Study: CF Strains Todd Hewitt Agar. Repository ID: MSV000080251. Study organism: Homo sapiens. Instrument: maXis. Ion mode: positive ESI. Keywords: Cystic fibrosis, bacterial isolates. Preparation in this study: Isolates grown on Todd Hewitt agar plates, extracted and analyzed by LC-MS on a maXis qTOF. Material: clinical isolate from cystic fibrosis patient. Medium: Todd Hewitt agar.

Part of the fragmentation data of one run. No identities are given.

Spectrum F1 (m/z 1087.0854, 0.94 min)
{923.998 4 / 923.008 23 / 922.375 5 / 922.010 100 / 435.179 5 / 417.173 5 / 312.185 6 / 254.162 6 / 189.069 4 / 188.067 4 / 167.087 4 / 166.087 26 / 165.991 5 / 120.080 5}

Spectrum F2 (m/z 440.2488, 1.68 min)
{407.156 15 / 344.276 16 / 342.846 16 / 283.154 17 / 245.132 19 / 244.127 100 / 230.115 18 / 227.071 23 / 197.132 21 / 181.093 22 / 171.134 15 / 169.130 19 / 147.078 42 / 146.073 17 / 133.066 16 / 130.052 16 / 129.072 17 / 94.069 17}

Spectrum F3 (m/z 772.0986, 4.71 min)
{682.391 11 / 607.358 14 / 595.834 16 / 584.326 16 / 583.322 28 / 555.335 19 / 474.276 13 / 456.272 14 / 455.260 15 / 356.194 19 / 345.183 26 / 344.180 100 / 296.196 18 / 245.108 27 / 243.111 12 / 230.110 13 / 229.148 20 / 227.104 26}

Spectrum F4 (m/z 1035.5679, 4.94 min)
{943.997 12 / 930.496 12 / 930.358 12 / 929.479 15 / 926.505 38 / 829.429 13 / 828.443 35 / 827.423 47 / 729.438 14 / 519.298 12 / 456.302 13 / 440.247 14 / 373.169 17 / 346.179 19 / 345.192 13 / 344.182 53 / 246.112 22 / 245.112 100}

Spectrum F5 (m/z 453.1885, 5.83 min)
{453.187 100 / 332.064 13 / 323.137 12 / 319.116 20 / 283.161 15 / 254.978 11 / 242.293 13 / 229.152 11 / 225.018 15 / 216.003 16 / 198.056 11 / 169.977 13 / 142.953 14 / 124.110 12 / 123.119 14 / 102.088 12 / 91.053 12 / 81.068 12}

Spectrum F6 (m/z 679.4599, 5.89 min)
{679.461 100 / 596.736 11 / 522.121 14 / 491.593 12 / 487.090 11 / 476.934 12 / 475.867 12 / 471.065 11 / 469.018 10 / 458.977 12 / 453.193 11 / 421.235 12 / 419.291 11 / 341.093 11 / 223.155 11 / 216.053 10 / 142.894 11 / 131.001 10}

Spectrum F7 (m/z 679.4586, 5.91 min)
{679.459 100 / 543.434 9 / 527.225 10 / 522.871 8 / 505.146 10 / 487.151 8 / 414.238 8 / 404.109 11 / 344.136 9 / 341.178 9 / 311.101 8 / 240.156 9 / 234.887 9 / 210.095 10 / 207.035 8 / 193.102 10 / 149.010 9 / 142.025 9}

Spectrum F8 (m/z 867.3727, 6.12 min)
{607.090 2 / 456.174 6 / 455.169 18 / 454.169 31 / 453.167 100 / 438.191 4 / 437.250 2 / 437.195 8 / 102.066 2 / 77.113 2}

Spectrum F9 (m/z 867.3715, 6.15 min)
{567.306 2 / 456.167 3 / 455.169 17 / 454.169 30 / 453.301 3 / 453.222 7 / 453.167 100 / 452.932 2 / 438.194 3 / 437.189 7 / 191.844 2}

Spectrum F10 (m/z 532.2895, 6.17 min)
{439.197 17 / 438.265 12 / 438.196 75 / 437.193 100 / 392.171 9 / 351.764 8 / 304.174 9 / 284.686 10 / 264.147 9 / 236.016 10 / 230.125 9 / 210.116 9 / 135.086 9 / 129.098 9 / 129.055 9 / 119.084 14 / 118.087 9 / 107.087 9}

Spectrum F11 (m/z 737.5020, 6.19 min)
{737.501 100 / 626.417 8 / 606.483 8 / 577.068 8 / 534.219 8 / 472.693 9 / 438.262 9 / 438.192 11 / 437.189 28 / 326.163 8 / 314.958 8 / 268.158 8 / 266.991 8 / 209.022 8 / 177.118 9 / 157.136 8 / 131.002 9 / 80.946 10}

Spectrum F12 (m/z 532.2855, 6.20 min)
{439.203 27 / 438.246 19 / 438.193 51 / 437.282 19 / 437.192 100 / 365.124 16 / 342.401 14 / 336.928 14 / 306.922 20 / 229.151 17 / 201.125 17 / 175.037 14 / 169.946 19 / 133.085 13 / 119.082 19 / 117.060 18 / 105.074 13 / 101.068 13}

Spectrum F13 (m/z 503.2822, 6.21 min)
{503.282 100 / 457.277 16 / 408.943 13 / 407.288 11 / 399.240 11 / 371.449 11 / 346.993 13 / 337.074 10 / 330.974 13 / 313.191 10 / 291.962 11 / 252.918 12 / 209.928 15 / 198.081 11 / 174.903 11 / 168.929 10 / 138.127 12 / 128.989 13}

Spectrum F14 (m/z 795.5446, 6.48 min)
{795.543 100 / 728.445 6 / 683.076 6 / 664.029 7 / 640.945 8 / 609.022 8 / 567.042 9 / 549.089 7 / 536.888 6 / 489.217 7 / 439.050 10 / 387.031 10 / 265.069 7 / 176.138 7 / 157.121 8 / 120.082 9 / 117.150 10 / 95.005 6}

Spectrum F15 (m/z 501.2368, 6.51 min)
{474.191 14 / 437.107 14 / 411.201 16 / 410.204 28 / 409.192 84 / 355.163 18 / 354.164 16 / 353.165 84 / 340.221 17 / 336.156 28 / 335.153 100 / 317.194 14 / 317.140 52 / 305.173 15 / 298.985 18 / 289.171 14 / 282.934 14 / 160.060 15}

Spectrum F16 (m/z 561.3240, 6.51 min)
{561.327 100 / 520.234 11 / 516.319 22 / 515.328 31 / 503.326 12 / 503.276 13 / 466.182 12 / 457.283 11 / 456.069 12 / 417.393 12 / 399.218 16 / 355.169 14 / 353.127 17 / 337.105 15 / 324.174 12 / 286.247 14 / 283.108 12 / 281.185 12}

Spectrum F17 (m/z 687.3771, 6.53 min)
{595.325 4 / 461.557 3 / 413.200 3 / 411.191 8 / 410.193 23 / 409.276 5 / 409.190 100 / 403.051 3 / 354.172 5 / 353.164 16 / 352.898 3 / 336.152 3 / 335.152 21 / 318.146 5 / 317.140 6 / 310.134 3 / 285.870 3 / 191.181 3}

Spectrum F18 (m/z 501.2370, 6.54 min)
{411.186 14 / 410.185 15 / 409.249 12 / 409.192 69 / 391.651 12 / 373.291 12 / 356.113 11 / 353.164 34 / 352.014 12 / 336.159 26 / 335.152 100 / 318.146 16 / 317.143 27 / 282.055 12 / 270.998 12 / 237.977 11 / 174.081 12 / 167.148 12}

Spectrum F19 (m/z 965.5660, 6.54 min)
{872.459 3 / 689.423 3 / 687.371 5 / 598.340 4 / 596.335 3 / 595.328 11 / 512.338 3 / 411.200 4 / 410.194 26 / 409.190 100 / 408.670 3 / 323.151 2 / 310.358 2 / 306.946 2 / 277.897 3 / 274.099 3 / 262.962 2 / 155.010 3}

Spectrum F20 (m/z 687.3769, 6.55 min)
{595.327 8 / 582.942 2 / 489.079 3 / 412.188 3 / 411.195 8 / 410.190 25 / 410.014 2 / 409.189 100 / 363.163 3 / 354.171 4 / 353.162 27 / 336.155 6 / 335.150 18 / 317.142 4 / 244.140 2 / 243.138 2 / 234.053 2 / 143.929 3}

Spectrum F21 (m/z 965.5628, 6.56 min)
{902.238 6 / 848.168 8 / 688.356 7 / 687.977 7 / 602.026 7 / 596.329 7 / 595.332 14 / 412.203 8 / 410.193 35 / 409.273 8 / 409.190 100 / 358.160 7 / 354.094 7 / 337.895 7 / 307.911 7 / 301.180 7 / 169.017 7 / 140.997 7}

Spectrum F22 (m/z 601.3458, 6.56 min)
{540.204 11 / 425.243 14 / 413.482 12 / 354.161 14 / 341.108 12 / 332.915 13 / 323.158 100 / 301.747 13 / 271.181 18 / 259.863 12 / 246.977 13 / 244.128 12 / 229.155 11 / 227.065 12 / 175.029 12 / 171.096 11 / 144.146 14 / 120.077 11}

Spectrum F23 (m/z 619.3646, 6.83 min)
{619.363 100 / 573.364 10 / 526.368 12 / 524.272 17 / 514.270 9 / 506.885 9 / 505.271 13 / 481.242 9 / 462.856 12 / 456.128 11 / 449.213 12 / 449.091 11 / 395.062 12 / 211.143 12 / 206.027 11 / 188.069 11 / 177.113 13 / 177.065 10}

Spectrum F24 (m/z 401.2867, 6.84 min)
{401.287 100 / 363.277 11 / 339.238 12 / 296.290 9 / 284.119 12 / 282.746 10 / 267.986 8 / 267.043 9 / 253.985 9 / 252.877 9 / 248.077 10 / 232.962 11 / 226.990 11 / 202.102 9 / 188.137 9 / 177.158 9 / 156.111 10 / 136.929 9}

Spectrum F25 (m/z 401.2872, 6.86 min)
{401.287 100 / 358.315 14 / 327.213 13 / 288.975 11 / 277.113 11 / 213.126 14 / 202.020 11 / 195.032 14 / 190.964 15 / 184.115 12 / 158.107 16 / 155.117 12 / 149.025 12 / 139.073 13 / 135.005 17 / 132.108 12 / 122.101 16 / 121.090 15}

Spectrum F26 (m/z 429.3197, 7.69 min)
{429.321 100 / 419.255 7 / 371.186 6 / 350.349 10 / 349.363 8 / 339.011 5 / 329.991 8 / 327.087 5 / 325.335 10 / 301.120 6 / 293.987 6 / 280.918 6 / 271.201 7 / 242.287 6 / 207.090 6 / 182.124 7 / 157.083 9 / 90.977 7}

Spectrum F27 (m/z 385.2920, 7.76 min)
{385.291 100 / 328.073 6 / 324.321 23 / 300.968 8 / 274.214 7 / 267.267 5 / 249.767 8 / 237.110 7 / 223.030 7 / 188.939 6 / 177.018 6 / 149.015 6 / 139.075 7 / 133.035 7 / 129.070 8 / 113.043 7 / 102.096 7 / 93.067 10}

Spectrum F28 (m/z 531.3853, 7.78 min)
{531.390 100 / 529.438 12 / 529.283 10 / 469.243 10 / 456.842 14 / 399.365 12 / 380.217 11 / 361.087 10 / 305.208 10 / 298.166 13 / 295.004 11 / 280.149 11 / 256.892 10 / 162.048 11 / 133.101 10 / 117.090 13 / 84.081 12 / 84.044 13}

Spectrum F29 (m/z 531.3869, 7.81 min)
{531.385 100 / 475.161 11 / 421.321 13 / 384.992 14 / 337.173 12 / 334.009 12 / 326.954 16 / 303.969 12 / 298.178 16 / 285.142 12 / 277.143 16 / 255.083 11 / 224.938 14 / 203.147 11 / 180.089 11 / 164.938 12 / 133.083 16 / 124.079 14}

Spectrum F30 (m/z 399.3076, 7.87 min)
{399.305 100 / 397.432 7 / 397.240 8 / 381.152 8 / 379.311 8 / 311.291 8 / 296.286 8 / 250.100 12 / 232.132 8 / 220.086 8 / 219.753 7 / 192.106 7 / 179.846 9 / 162.048 10 / 150.090 7 / 124.911 8 / 121.022 9 / 85.917 11}

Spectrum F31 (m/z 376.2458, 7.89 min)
{376.245 100 / 356.211 13 / 316.220 38 / 305.114 14 / 264.122 32 / 204.103 12 / 202.965 13 / 167.033 13 / 155.102 14 / 143.839 14 / 137.099 17 / 136.108 22 / 133.099 14 / 129.066 13 / 122.070 17 / 120.088 25 / 109.100 14 / 95.084 15}

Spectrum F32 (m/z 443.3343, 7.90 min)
{443.336 100 / 440.413 8 / 400.251 10 / 341.327 17 / 340.322 15 / 313.202 9 / 290.206 8 / 284.265 17 / 283.260 17 / 263.085 8 / 260.833 10 / 227.146 13 / 200.036 8 / 176.062 8 / 175.029 8 / 164.928 8 / 137.061 8 / 122.101 9}

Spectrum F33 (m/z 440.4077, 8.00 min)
{440.404 64 / 374.394 47 / 345.916 45 / 341.332 54 / 340.320 100 / 301.306 55 / 233.150 48 / 223.054 46 / 209.126 52 / 206.121 51 / 190.118 71 / 189.038 52 / 181.120 62 / 164.926 55 / 163.106 43 / 155.089 60 / 147.114 44 / 106.898 62}

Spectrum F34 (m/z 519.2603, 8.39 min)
{519.260 100 / 516.356 8 / 488.482 5 / 449.276 5 / 405.238 8 / 378.158 5 / 364.176 9 / 363.169 12 / 337.231 6 / 308.118 5 / 269.058 5 / 251.145 5 / 251.048 11 / 244.026 6 / 193.116 5 / 174.798 5 / 133.106 6 / 83.050 5}

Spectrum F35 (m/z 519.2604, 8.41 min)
{519.261 100 / 517.352 6 / 517.300 5 / 516.354 9 / 475.277 5 / 419.233 6 / 381.322 6 / 364.174 9 / 363.174 8 / 353.264 6 / 350.196 6 / 307.112 5 / 251.132 6 / 251.052 5 / 231.130 5 / 189.093 5 / 159.126 5 / 124.112 7}

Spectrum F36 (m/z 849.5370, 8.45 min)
{847.590 11 / 803.167 14 / 520.263 35 / 519.261 100 / 510.288 11 / 492.907 10 / 482.848 11 / 465.074 13 / 461.301 13 / 379.278 12 / 355.247 13 / 353.130 11 / 322.034 10 / 164.007 11 / 163.039 12 / 162.912 14 / 138.036 11 / 132.982 11}

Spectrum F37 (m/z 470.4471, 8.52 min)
{468.438 57 / 413.285 11 / 369.357 38 / 368.352 100 / 355.345 11 / 328.320 29 / 325.230 22 / 312.299 43 / 311.293 66 / 307.105 13 / 184.173 15 / 181.117 20 / 177.947 11 / 167.102 14 / 165.088 26 / 122.948 12 / 110.095 11 / 102.090 34}

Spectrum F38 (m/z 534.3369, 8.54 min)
{534.336 100 / 497.282 32 / 475.292 12 / 422.216 36 / 419.235 11 / 371.193 11 / 364.175 14 / 363.172 16 / 307.106 17 / 305.165 13 / 278.165 11 / 267.108 13 / 249.057 14 / 235.167 13 / 203.141 11 / 185.041 16 / 140.070 11 / 97.066 12}

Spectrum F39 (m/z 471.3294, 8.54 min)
{471.328 100 / 469.447 20 / 469.324 22 / 468.438 22 / 371.373 14 / 369.354 69 / 368.352 50 / 363.166 19 / 354.286 12 / 329.321 15 / 328.319 19 / 312.300 25 / 311.292 73 / 307.108 29 / 251.047 37 / 167.066 12 / 165.089 66 / 102.091 15}

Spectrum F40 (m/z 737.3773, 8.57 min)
{735.457 9 / 681.423 22 / 680.972 9 / 680.420 82 / 679.419 100 / 478.311 10 / 379.287 10 / 373.049 9 / 344.168 14 / 296.145 9 / 283.258 11 / 270.184 11 / 213.126 13 / 185.074 9 / 184.075 29 / 130.100 9 / 129.105 10 / 86.099 10}

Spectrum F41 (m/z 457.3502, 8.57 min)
{457.349 100 / 449.192 11 / 349.155 8 / 330.074 10 / 295.188 10 / 243.061 8 / 242.919 7 / 225.967 8 / 223.271 8 / 199.126 8 / 193.121 7 / 179.103 8 / 141.122 10 / 134.825 11 / 121.099 7 / 93.058 8 / 91.059 10 / 86.098 8}

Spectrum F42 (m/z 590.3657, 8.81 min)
{590.364 100 / 588.347 21 / 530.347 34 / 528.372 12 / 480.237 13 / 474.134 13 / 470.325 11 / 418.221 31 / 358.195 12 / 281.134 17 / 280.928 12 / 280.154 29 / 262.144 17 / 252.154 11 / 218.158 29 / 208.166 12 / 201.173 11 / 140.110 14}

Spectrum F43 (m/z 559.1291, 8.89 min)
{559.132 100 / 522.850 8 / 513.334 9 / 477.374 9 / 466.698 10 / 419.028 9 / 391.253 10 / 371.117 8 / 369.782 10 / 361.023 15 / 355.083 13 / 330.823 9 / 322.206 8 / 300.069 9 / 224.080 9 / 207.107 10 / 191.042 10 / 111.972 10}

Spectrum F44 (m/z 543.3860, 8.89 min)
{543.386 100 / 541.458 8 / 534.404 9 / 507.536 8 / 472.414 9 / 457.268 9 / 454.064 8 / 401.987 9 / 383.208 8 / 357.053 8 / 334.303 11 / 284.820 8 / 266.307 10 / 191.064 10 / 184.888 8 / 176.033 9 / 140.907 9 / 123.118 8}

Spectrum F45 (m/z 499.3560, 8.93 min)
{499.359 100 / 457.281 11 / 442.283 13 / 387.246 12 / 336.221 11 / 335.222 71 / 332.654 10 / 330.164 11 / 298.273 11 / 268.986 15 / 243.098 10 / 236.122 11 / 225.125 15 / 223.088 10 / 198.081 11 / 184.887 19 / 164.109 13 / 151.119 11}

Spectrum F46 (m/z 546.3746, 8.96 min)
{546.377 100 / 544.380 12 / 544.343 15 / 543.372 20 / 489.317 12 / 437.222 11 / 435.260 12 / 435.200 11 / 434.252 34 / 378.186 10 / 322.123 14 / 304.145 10 / 292.220 10 / 276.159 15 / 231.868 12 / 208.120 10 / 191.148 10 / 185.902 13}

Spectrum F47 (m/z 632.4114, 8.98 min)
{632.412 100 / 630.422 9 / 629.414 7 / 575.350 7 / 573.396 8 / 572.389 36 / 521.300 10 / 521.271 8 / 520.285 13 / 460.268 9 / 408.160 6 / 403.214 7 / 387.132 6 / 308.150 7 / 301.207 19 / 291.198 7 / 211.064 9 / 176.067 6}

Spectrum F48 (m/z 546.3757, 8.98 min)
{546.374 100 / 520.088 13 / 487.594 12 / 462.881 12 / 434.249 42 / 432.229 12 / 431.810 13 / 378.227 15 / 367.269 12 / 332.215 15 / 323.147 15 / 319.200 12 / 304.116 15 / 276.160 12 / 217.129 17 / 207.061 12 / 189.054 24 / 82.947 18}

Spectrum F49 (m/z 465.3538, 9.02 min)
{465.353 100 / 463.344 7 / 368.356 9 / 354.235 9 / 353.225 22 / 306.246 8 / 299.098 9 / 296.139 7 / 287.243 7 / 271.024 7 / 251.142 7 / 250.142 9 / 237.113 7 / 217.100 8 / 181.114 8 / 163.115 7 / 157.804 7 / 118.973 7}

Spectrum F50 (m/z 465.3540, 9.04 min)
{465.354 100 / 463.297 6 / 353.223 11 / 352.213 6 / 306.206 9 / 280.181 6 / 278.138 7 / 251.147 6 / 250.143 6 / 209.113 6 / 191.145 6 / 191.107 9 / 163.113 6 / 157.088 6 / 152.108 6 / 149.094 6 / 133.098 8 / 109.104 6}

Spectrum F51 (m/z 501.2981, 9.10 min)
{501.292 100 / 499.342 14 / 478.307 14 / 463.340 11 / 449.491 12 / 356.249 14 / 325.138 13 / 313.265 12 / 295.226 10 / 291.151 10 / 275.203 13 / 251.126 12 / 223.128 13 / 188.113 13 / 179.026 11 / 172.031 11 / 167.069 13 / 141.056 12}

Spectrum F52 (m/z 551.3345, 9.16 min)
{551.331 100 / 501.818 13 / 491.360 21 / 490.353 22 / 458.261 14 / 409.221 14 / 378.232 25 / 363.345 12 / 360.214 20 / 323.173 12 / 322.208 13 / 322.161 26 / 304.154 18 / 244.137 17 / 243.136 16 / 216.136 18 / 177.110 11 / 148.073 11}

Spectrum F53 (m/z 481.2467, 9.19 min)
{481.248 100 / 479.330 20 / 425.180 22 / 418.359 13 / 413.264 13 / 325.962 13 / 291.103 13 / 281.147 14 / 275.075 26 / 262.182 11 / 255.079 14 / 225.095 12 / 220.183 13 / 209.108 11 / 159.084 23 / 133.062 13 / 105.072 11 / 85.062 12}

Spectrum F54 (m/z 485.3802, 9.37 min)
{485.381 100 / 483.368 9 / 465.289 9 / 460.356 11 / 451.393 11 / 431.175 8 / 410.243 8 / 395.279 8 / 277.215 9 / 249.089 8 / 219.170 8 / 184.887 9 / 176.062 11 / 157.081 9 / 111.117 12 / 109.100 10 / 100.073 10 / 93.067 10}

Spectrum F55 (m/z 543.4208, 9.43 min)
{543.422 100 / 541.406 12 / 432.224 24 / 285.252 13 / 283.268 13 / 258.134 16 / 240.116 20 / 223.084 13 / 199.087 13 / 185.085 15 / 184.884 22 / 183.062 29 / 169.090 12 / 167.069 25 / 125.060 15 / 118.086 15 / 87.043 14 / 67.099 14}

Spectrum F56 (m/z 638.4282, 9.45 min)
{636.411 100 / 636.378 69 / 636.268 41 / 635.448 80 / 635.369 87 / 510.352 56 / 418.795 41 / 371.174 47 / 334.161 88 / 284.822 58 / 261.167 42 / 234.190 56 / 210.076 43 / 209.083 46 / 203.130 91 / 200.120 96 / 107.073 40 / 87.046 82}

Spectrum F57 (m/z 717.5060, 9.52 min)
{650.405 50 / 579.529 38 / 578.513 100 / 577.513 57 / 576.502 36 / 551.353 46 / 514.707 35 / 429.290 47 / 422.174 37 / 412.222 38 / 238.149 35 / 233.174 39 / 215.148 56 / 177.121 36 / 175.129 71 / 157.102 72 / 117.091 67 / 99.080 40}

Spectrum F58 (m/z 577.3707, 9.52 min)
{577.369 100 / 575.409 17 / 575.366 16 / 539.318 25 / 465.242 12 / 465.109 13 / 464.286 12 / 463.232 12 / 449.238 12 / 414.923 14 / 353.114 12 / 334.128 13 / 318.313 14 / 301.216 13 / 270.975 15 / 185.894 13 / 168.072 13 / 133.101 12}

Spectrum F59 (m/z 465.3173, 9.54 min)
{465.314 100 / 463.307 47 / 423.313 13 / 423.274 11 / 373.986 10 / 353.194 32 / 351.175 16 / 328.314 10 / 296.219 15 / 266.832 11 / 189.161 11 / 187.129 10 / 184.891 13 / 176.062 11 / 165.059 11 / 143.067 11 / 141.053 13 / 109.025 12}

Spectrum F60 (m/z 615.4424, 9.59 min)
{615.442 100 / 613.582 8 / 610.356 10 / 555.174 8 / 530.549 8 / 480.122 10 / 445.177 8 / 436.981 9 / 430.803 8 / 387.285 10 / 335.353 10 / 327.166 8 / 313.300 10 / 294.891 10 / 195.188 8 / 188.937 10 / 184.890 10 / 87.043 8}

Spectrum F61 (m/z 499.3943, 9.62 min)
{499.394 100 / 497.260 7 / 496.383 7 / 457.274 8 / 444.347 9 / 440.321 8 / 396.390 7 / 294.059 7 / 273.165 7 / 242.844 10 / 231.206 9 / 224.095 7 / 223.099 8 / 219.111 8 / 203.112 7 / 184.888 9 / 177.087 9 / 109.102 10}

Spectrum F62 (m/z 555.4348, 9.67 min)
{553.390 20 / 448.262 29 / 447.255 18 / 446.251 70 / 441.272 28 / 386.221 24 / 334.126 19 / 274.104 20 / 252.122 19 / 237.129 32 / 236.128 100 / 234.109 66 / 216.100 21 / 209.124 19 / 208.133 34 / 206.116 29 / 181.122 62 / 177.085 21}

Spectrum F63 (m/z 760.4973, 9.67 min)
{760.494 100 / 758.503 11 / 758.016 24 / 757.503 35 / 756.257 11 / 704.452 12 / 703.484 11 / 700.479 16 / 590.330 8 / 532.294 8 / 457.195 9 / 294.185 8 / 288.208 9 / 184.075 15 / 163.097 11 / 132.102 22 / 131.048 9 / 117.094 10}

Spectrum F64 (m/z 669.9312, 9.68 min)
{669.933 100 / 667.496 35 / 666.948 47 / 665.438 38 / 568.417 35 / 543.458 29 / 537.316 39 / 429.299 29 / 392.202 38 / 293.109 31 / 279.088 29 / 261.164 47 / 237.193 29 / 203.131 45 / 200.121 29 / 145.083 47 / 132.100 39 / 108.103 31}

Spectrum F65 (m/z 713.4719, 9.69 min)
{713.469 100 / 646.440 36 / 592.393 18 / 577.451 17 / 575.508 18 / 547.450 20 / 495.776 17 / 487.323 19 / 486.468 17 / 477.304 21 / 475.304 17 / 366.181 18 / 288.184 21 / 229.136 22 / 226.946 21 / 186.128 20 / 175.131 19 / 117.088 18}

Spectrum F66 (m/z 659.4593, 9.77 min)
{659.459 100 / 600.439 15 / 599.438 19 / 578.461 5 / 577.456 8 / 548.342 6 / 547.334 17 / 487.305 5 / 465.332 8 / 445.265 5 / 417.271 6 / 381.270 5 / 375.183 4 / 354.205 6 / 353.206 11 / 334.125 4 / 333.144 5 / 269.149 5}

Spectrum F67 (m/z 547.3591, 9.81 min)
{544.435 15 / 476.348 14 / 417.223 25 / 416.268 13 / 414.356 12 / 414.273 22 / 413.266 100 / 325.188 12 / 301.143 22 / 298.356 14 / 291.173 12 / 263.188 15 / 157.104 24 / 157.083 93 / 149.039 11 / 149.020 12 / 112.882 13 / 98.061 15}

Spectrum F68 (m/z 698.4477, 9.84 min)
{698.449 100 / 696.468 19 / 558.401 10 / 414.292 9 / 414.258 9 / 413.261 13 / 320.208 9 / 319.219 10 / 261.165 12 / 258.166 9 / 229.139 17 / 206.140 9 / 203.125 22 / 201.128 12 / 200.118 14 / 128.090 8 / 101.096 9 / 87.045 11}

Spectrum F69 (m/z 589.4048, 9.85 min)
{587.547 6 / 566.358 6 / 497.269 14 / 415.270 8 / 414.347 6 / 413.270 16 / 375.286 6 / 360.206 6 / 323.708 6 / 321.099 7 / 286.138 8 / 242.122 6 / 200.133 14 / 199.130 100 / 193.964 5 / 190.120 5 / 185.095 5 / 93.880 6}

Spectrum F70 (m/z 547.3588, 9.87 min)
{545.414 10 / 415.281 10 / 414.384 12 / 413.268 99 / 312.192 11 / 293.183 11 / 277.198 10 / 236.122 10 / 230.113 10 / 226.882 12 / 189.016 22 / 176.067 10 / 171.007 11 / 157.083 100 / 154.086 11 / 112.895 10 / 77.090 11 / 52.041 10}

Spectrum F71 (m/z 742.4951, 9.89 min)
{742.486 100 / 740.518 36 / 685.482 50 / 663.486 42 / 572.386 45 / 417.250 35 / 413.264 61 / 302.836 28 / 286.200 24 / 285.188 24 / 244.153 26 / 229.139 27 / 200.123 37 / 186.121 27 / 183.132 25 / 175.134 29 / 132.103 24 / 99.082 32}

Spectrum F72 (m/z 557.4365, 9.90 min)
{557.439 100 / 555.412 31 / 499.355 23 / 498.353 34 / 448.286 25 / 446.246 25 / 443.280 21 / 386.223 22 / 375.999 18 / 332.167 18 / 305.165 18 / 303.158 18 / 236.127 25 / 209.097 18 / 208.138 22 / 184.894 20 / 166.096 19 / 124.114 21}

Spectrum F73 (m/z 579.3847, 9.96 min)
{579.382 100 / 577.450 8 / 577.370 60 / 576.409 8 / 560.353 9 / 469.289 8 / 467.418 11 / 467.259 19 / 466.254 8 / 465.336 11 / 465.238 13 / 409.152 9 / 292.159 8 / 259.021 9 / 220.086 8 / 204.144 9 / 123.124 8 / 120.972 9}

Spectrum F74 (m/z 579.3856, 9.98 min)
{579.384 100 / 577.367 56 / 576.982 8 / 521.316 9 / 469.280 13 / 467.254 21 / 466.248 11 / 465.243 22 / 449.330 9 / 242.283 12 / 232.077 8 / 219.108 8 / 195.096 8 / 186.019 9 / 184.884 11 / 177.092 8 / 124.937 8 / 109.100 8}
